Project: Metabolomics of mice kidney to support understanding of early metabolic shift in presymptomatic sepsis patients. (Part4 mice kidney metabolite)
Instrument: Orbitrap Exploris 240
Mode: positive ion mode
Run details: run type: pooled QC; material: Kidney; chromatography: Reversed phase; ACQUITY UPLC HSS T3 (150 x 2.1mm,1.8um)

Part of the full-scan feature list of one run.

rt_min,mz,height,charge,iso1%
6.58,487.219,1.1e6,-,-
6.58,620.339,7.4e5,2,69
6.58,354.200,6.1e5,-,-
6.58,582.058,5.4e5,-,-
6.58,201.123,4.6e5,-,-
6.58,667.341,4.6e5,-,-
6.58,326.148,4.3e5,-,-
6.58,581.807,3.7e5,2,75
6.58,364.188,3.2e5,-,-
6.58,729.863,2.7e5,-,-
6.58,568.776,2.4e5,-,-
6.59,703.900,1.9e6,2,76
6.59,260.160,1.7e6,-,-
6.59,741.463,1.1e6,-,-
6.59,874.832,1.1e6,-,-
6.59,697.705,1.1e6,3,134
6.59,875.032,1.0e6,-,-
6.59,295.165,1.0e6,-,-
6.59,874.631,8.4e5,-,-
6.59,875.232,7.8e5,-,-
6.59,469.602,7.6e5,-,-
6.59,738.401,7.5e5,-,-
6.59,738.651,7.3e5,-,-
6.59,729.361,6.8e5,-,-
6.59,542.799,6.5e5,-,-
6.59,694.719,6.4e5,3,121
6.59,729.194,6.2e5,-,-
6.59,875.433,6.1e5,-,-
6.59,377.185,5.9e5,-,-
6.59,743.388,5.8e5,3,88
6.59,514.372,4.5e5,-,-
6.59,327.137,3.4e5,-,-
6.59,708.380,2.3e5,-,-
6.59,592.355,2.3e5,-,-
6.60,489.275,1.9e6,2,38
6.60,368.216,1.4e6,-,-
6.60,511.347,1.4e6,-,-
6.60,558.832,1.4e6,2,50
6.60,644.909,1.2e6,2,64
6.60,687.385,9.4e5,3,117
6.60,651.706,8.4e5,3,107
6.60,430.276,7.5e5,3,85
6.60,324.190,6.7e5,-,-
6.60,846.969,6.0e5,-,-
6.60,500.765,4.8e5,-,-
6.60,553.839,4.7e5,-,-
6.60,636.367,4.6e5,3,148
6.60,417.235,4.2e5,-,-
6.60,399.261,3.9e5,-,-
6.60,772.433,3.7e5,-,-
6.60,187.108,2.5e5,-,-
6.61,433.748,1.7e6,2,58
6.61,637.078,1.7e6,-,-
6.61,256.166,1.7e6,-,-
6.61,511.793,1.6e6,2,68
6.61,296.158,1.4e6,-,-
6.61,302.207,1.3e6,-,-
6.61,331.989,1.1e6,3,89
6.61,549.783,1.1e6,2,70
6.61,680.412,1.0e6,-,-
6.61,358.174,9.8e5,-,-
6.61,712.869,7.9e5,2,61
6.61,453.943,7.2e5,-,-
6.61,288.192,6.6e5,-,-
6.61,458.309,6.5e5,-,-
6.61,415.219,6.4e5,-,-
6.61,574.319,6.1e5,2,80
6.61,497.480,5.5e5,2,67
6.61,699.417,5.5e5,-,-
6.61,490.287,5.1e5,-,-
6.61,247.144,4.6e5,-,-
6.61,771.433,4.4e5,-,-
6.61,670.414,4.1e5,-,-
6.61,772.242,4.0e5,-,-
6.61,171.113,4.0e5,-,-
6.61,522.340,3.8e5,-,-
6.61,619.814,3.2e5,-,-
6.61,771.837,3.2e5,-,-
6.61,856.429,2.6e5,-,-
6.62,478.266,2.1e6,3,77
6.62,794.921,1.9e6,2,86
6.62,413.756,7.7e5,-,-
6.62,561.300,6.7e5,-,-
6.62,561.550,6.7e5,-,-
6.62,727.331,6.1e5,-,-
6.62,405.216,4.7e5,-,-
6.62,747.729,4.5e5,-,-
6.62,389.240,4.0e5,-,-
6.62,748.398,4.0e5,-,-
6.62,411.221,3.6e5,-,-
6.63,640.582,1.7e6,2,41
6.63,373.245,1.6e6,1,16
6.63,640.331,1.2e6,2,110
6.63,255.132,1.1e6,-,-
6.63,693.428,1.1e6,-,-
6.63,623.842,1.1e6,2,44
6.63,623.592,8.6e5,2,91
6.63,553.660,7.3e5,3,90
6.63,772.757,6.5e5,-,-
6.63,395.227,6.1e5,-,-
6.63,521.748,5.9e5,-,-
6.63,831.618,5.9e5,-,-
6.63,746.468,5.6e5,-,-
6.63,831.216,5.1e5,-,-
6.63,561.048,5.1e5,-,-
6.63,568.346,5.0e5,2,59
6.63,845.439,4.3e5,-,-
6.63,773.427,4.0e5,-,-
6.63,187.096,3.6e5,-,-
6.63,831.456,2.4e5,-,-
6.64,399.128,1.5e6,-,-
6.64,346.180,1.4e6,-,-
6.64,216.063,1.4e6,-,-
6.64,359.229,5.4e5,-,-
6.64,634.611,5.1e5,3,92
6.64,157.133,4.5e5,-,-
6.64,283.126,3.3e5,-,-
6.64,829.409,2.6e5,-,-
6.65,328.223,2.0e6,-,-
6.65,668.875,1.8e6,2,60
6.65,675.387,1.6e6,3,119
6.65,662.347,1.1e6,3,129
6.65,663.328,1.1e6,2,92
6.65,754.918,9.9e5,-,-
6.65,642.373,7.7e5,-,-
6.65,596.328,6.9e5,2,67
6.65,530.314,6.8e5,-,-
6.65,698.848,6.5e5,2,72
6.65,608.297,6.1e5,-,-
6.65,794.968,5.8e5,-,-
6.65,705.363,4.5e5,-,-
6.65,413.276,4.5e5,-,-
6.65,350.206,3.2e5,-,-
6.65,381.211,2.7e5,-,-
6.65,262.165,2.6e5,-,-
6.65,707.428,2.3e5,-,-
6.66,338.205,1.7e6,1,17
6.66,382.245,1.3e6,1,20
6.66,203.139,1.2e6,-,-
6.66,906.974,1.2e6,2,77
6.66,516.339,1.1e6,-,-
6.66,853.479,1.1e6,2,98
6.66,612.313,9.2e5,3,121
6.66,318.202,8.7e5,-,-
6.66,665.358,7.1e5,3,63
6.66,486.292,7.0e5,-,-
6.66,708.741,6.9e5,3,88
6.66,623.293,6.2e5,-,-
6.66,598.991,4.9e5,-,-
6.66,225.121,4.5e5,-,-
6.66,799.676,3.7e5,-,-
6.66,799.925,3.6e5,-,-
6.66,508.275,2.7e5,-,-
6.66,437.239,2.7e5,-,-
6.67,375.203,2.1e6,1,20
6.67,825.954,1.2e6,2,85
6.67,290.150,1.1e6,-,-
6.67,524.783,7.6e5,-,-
6.67,715.925,6.7e5,-,-
6.67,458.297,6.5e5,-,-
6.67,591.303,6.4e5,-,-
6.67,720.399,4.8e5,-,-
6.67,276.126,4.1e5,-,-
6.67,346.197,4.1e5,-,-
6.67,633.869,3.3e5,-,-
6.67,603.331,3.2e5,-,-
6.67,474.284,3.1e5,-,-
6.67,918.467,3.1e5,-,-
6.67,504.299,2.8e5,-,-
6.67,84.960,2.4e5,-,-
6.69,172.097,1.9e6,-,-
6.69,534.310,1.3e6,2,51
6.69,463.751,8.7e5,-,-
6.69,601.356,8.1e5,2,77
6.69,813.930,7.6e5,2,71
6.69,560.402,5.8e5,-,-
6.69,813.680,5.7e5,2,140
6.69,734.432,5.1e5,-,-
6.69,185.128,4.5e5,-,-
6.69,567.029,4.0e5,-,-
6.69,199.180,3.9e5,-,-
6.70,375.130,1.6e6,-,-
6.70,239.137,1.5e6,-,-
6.70,224.084,1.5e6,-,-
6.70,594.312,1.3e6,-,-
6.70,804.664,1.3e6,-,-
6.70,783.737,1.2e6,3,124
6.70,609.656,1.1e6,3,104
6.70,588.306,1.1e6,-,-
6.70,794.382,8.0e5,3,104
6.70,596.039,7.9e5,2,91
6.70,804.163,7.8e5,1,50
6.70,588.055,7.3e5,2,95
6.70,397.112,7.2e5,-,-
6.70,671.383,6.7e5,-,-
6.70,360.213,5.2e5,-,-
6.70,805.961,4.7e5,-,-
6.70,447.282,4.7e5,-,-
6.70,366.202,4.4e5,-,-
6.70,721.400,4.1e5,-,-
6.70,595.324,4.1e5,-,-
6.70,599.987,4.0e5,-,-
6.70,460.277,3.0e5,-,-
6.70,717.360,2.8e5,-,-
6.70,631.331,2.6e5,-,-
6.70,199.126,2.6e5,-,-
6.71,674.051,1.5e6,3,108
6.71,781.082,1.5e6,3,142
6.71,804.414,1.4e6,2,56
6.71,596.290,1.1e6,-,-
6.71,354.200,1.1e6,-,-
6.71,336.138,9.4e5,-,-
6.71,506.041,7.3e5,-,-
6.71,393.757,7.0e5,2,44
6.71,391.201,6.7e5,-,-
6.71,505.790,5.5e5,2,70
6.71,412.210,5.0e5,-,-
6.71,360.195,4.6e5,-,-
6.71,765.400,3.6e5,-,-
6.71,537.306,3.5e5,3,79
6.71,397.185,3.3e5,-,-
6.71,732.183,3.1e5,-,-
6.71,483.981,2.4e5,3,80
6.72,520.332,2.0e6,-,-
6.72,696.170,1.5e6,2,53
6.72,559.344,1.0e6,2,67
6.72,297.142,1.0e6,-,-
6.72,695.919,9.0e5,2,136
6.72,723.604,8.9e5,-,-
6.72,586.815,8.6e5,-,-
6.72,723.805,6.8e5,-,-
6.72,927.891,6.4e5,-,-
6.72,670.911,4.9e5,-,-
6.72,430.265,4.9e5,-,-
6.72,928.225,4.4e5,-,-
6.72,627.346,4.4e5,-,-
6.72,904.503,4.3e5,-,-
6.72,416.732,4.3e5,-,-
6.72,73.065,2.3e5,-,-
6.73,269.147,1.0e6,-,-
6.73,591.810,9.2e5,-,-
6.73,548.304,6.6e5,2,66
6.73,541.295,6.4e5,2,51
6.73,275.113,6.4e5,-,-
6.73,724.006,6.0e5,-,-
6.73,504.310,4.8e5,-,-
6.73,417.234,4.6e5,-,-
6.73,723.405,4.4e5,-,-
6.73,684.402,4.1e5,-,-
6.73,718.935,3.4e5,-,-
6.73,799.425,3.2e5,-,-
6.73,524.830,2.8e5,-,-
6.73,394.197,2.3e5,-,-
6.74,679.757,1.2e6,3,121
6.74,261.145,1.1e6,-,-
6.74,309.181,1.0e6,-,-
6.74,510.320,8.8e5,-,-
6.74,510.069,8.4e5,2,69
6.74,713.423,7.6e5,1,47
6.74,357.215,7.5e5,-,-
6.74,730.065,6.6e5,3,102
6.74,807.917,6.2e5,2,58
6.74,731.442,5.2e5,3,128
6.74,646.738,5.0e5,-,-
6.74,654.835,4.4e5,-,-
6.74,549.084,4.3e5,-,-
6.74,378.203,4.2e5,-,-
6.74,435.272,4.1e5,-,-
6.74,633.370,3.9e5,-,-
6.74,808.169,3.7e5,-,-
6.74,581.098,3.6e5,-,-
6.74,774.795,3.4e5,-,-
6.74,548.833,3.2e5,2,72
6.74,625.700,3.2e5,-,-
6.74,565.017,2.8e5,-,-
6.74,104.053,2.8e5,-,-
6.74,578.338,2.5e5,-,-
6.75,494.779,1.2e6,2,52
6.75,380.218,1.0e6,-,-
6.75,403.251,8.2e5,-,-
6.75,499.804,7.1e5,-,-
6.75,402.200,7.0e5,-,-
6.75,436.254,6.3e5,-,-
6.75,646.536,5.4e5,-,-
6.75,285.124,5.1e5,-,-
6.75,340.260,4.8e5,-,-
6.75,593.668,4.7e5,-,-
6.75,621.720,4.4e5,-,-
6.75,206.154,3.9e5,-,-
6.75,405.215,3.4e5,-,-
6.75,123.117,3.0e5,-,-
6.75,621.323,3.0e5,-,-
6.75,662.884,2.8e5,-,-
6.75,310.150,2.7e5,-,-
6.75,416.230,2.4e5,-,-
6.76,273.121,1.3e6,-,-
6.76,600.315,1.2e6,-,-
6.76,180.102,1.1e6,-,-
6.76,578.852,7.6e5,2,54
6.76,588.995,6.6e5,3,113
6.76,642.352,5.3e5,-,-
6.76,190.086,3.9e5,-,-
6.76,531.296,2.7e5,-,-
6.76,166.086,2.6e5,-,-
6.77,301.152,2.1e6,-,-
6.77,538.249,1.2e6,-,-
6.77,516.267,9.5e5,1,23
6.77,357.152,6.2e5,-,-
6.77,485.309,5.7e5,-,-
6.77,597.838,5.6e5,2,76
6.77,799.763,5.5e5,3,108
6.77,384.190,5.4e5,-,-
6.77,604.846,4.9e5,-,-
6.77,783.094,3.9e5,-,-
6.77,233.102,3.1e5,-,-
6.77,315.105,2.8e5,-,-
6.77,707.716,2.3e5,-,-
6.78,530.330,2.1e6,1,32
6.78,564.360,1.4e6,-,-
6.78,812.951,1.1e6,2,59
6.78,695.165,9.9e5,-,-
6.78,437.240,7.6e5,-,-
6.78,421.245,5.6e5,-,-
6.78,558.658,5.4e5,3,124
6.78,650.361,4.0e5,-,-
6.78,650.963,3.9e5,-,-
6.78,684.431,3.0e5,-,-
6.78,443.227,3.0e5,-,-
6.78,796.435,2.9e5,-,-
6.78,500.356,2.5e5,-,-
6.80,572.814,1.4e6,2,58
6.80,694.914,1.1e6,-,-
6.80,764.412,1.0e6,2,71
6.80,650.762,7.5e5,-,-
6.80,316.187,7.4e5,-,-
6.80,812.700,6.5e5,2,146
6.80,650.562,6.0e5,-,-
6.80,626.285,5.5e5,-,-
6.80,694.665,5.4e5,-,-
6.80,193.143,5.1e5,-,-
6.80,714.734,5.0e5,2,67
6.80,762.781,4.9e5,3,161
6.80,857.475,3.1e5,-,-
6.80,203.139,3.0e5,-,-
6.80,589.823,2.7e5,2,66
6.80,416.216,2.6e5,-,-
6.80,694.392,2.5e5,-,-
6.81,423.258,1.7e6,1,24
6.81,544.790,1.2e6,2,53
6.81,213.160,1.0e6,-,-
6.81,594.317,9.7e5,1,25
6.81,199.144,7.6e5,-,-
6.81,306.145,7.2e5,-,-
6.81,299.140,6.4e5,-,-
6.81,394.234,6.0e5,-,-
6.81,164.074,3.4e5,-,-
6.82,472.765,2.0e6,2,44
6.82,493.303,8.6e5,-,-
6.82,340.163,6.8e5,-,-
6.82,534.288,5.5e5,-,-
6.82,801.437,4.0e5,-,-
6.82,672.359,2.9e5,-,-
6.82,784.092,2.8e5,-,-
6.83,249.127,1.7e6,-,-
6.83,839.473,9.7e5,2,82
6.83,608.384,8.9e5,-,-
6.83,573.814,5.1e5,2,59
6.83,682.375,3.0e5,-,-
6.83,818.422,2.5e5,-,-
6.84,210.110,2.0e6,-,-
6.84,696.997,2.0e6,-,-
6.84,572.341,1.6e6,-,-
6.84,580.832,1.5e6,-,-
6.84,870.494,1.5e6,2,69
6.84,696.396,1.4e6,1,39
6.84,697.198,1.1e6,-,-
6.84,580.664,1.1e6,3,126
6.84,433.248,9.9e5,-,-
6.84,870.242,8.8e5,2,149
6.84,906.011,8.3e5,-,-
6.84,673.590,7.6e5,-,-
6.84,653.968,7.3e5,-,-
6.84,673.791,7.0e5,-,-
6.84,188.128,6.4e5,-,-
6.84,441.250,5.5e5,-,-
6.84,581.165,5.4e5,-,-
6.84,498.832,5.0e5,2,70
6.84,465.214,4.5e5,-,-
6.84,719.396,4.3e5,-,-
6.84,719.148,3.6e5,-,-
6.84,841.988,3.6e5,-,-
6.84,843.098,3.5e5,-,-
6.84,707.381,3.3e5,-,-
6.84,654.170,3.2e5,-,-
6.84,652.347,3.2e5,-,-
6.84,628.348,3.1e5,-,-
6.84,803.442,3.0e5,-,-
6.84,561.493,2.9e5,-,-
6.84,450.289,2.3e5,-,-
6.85,387.260,1.8e6,-,-
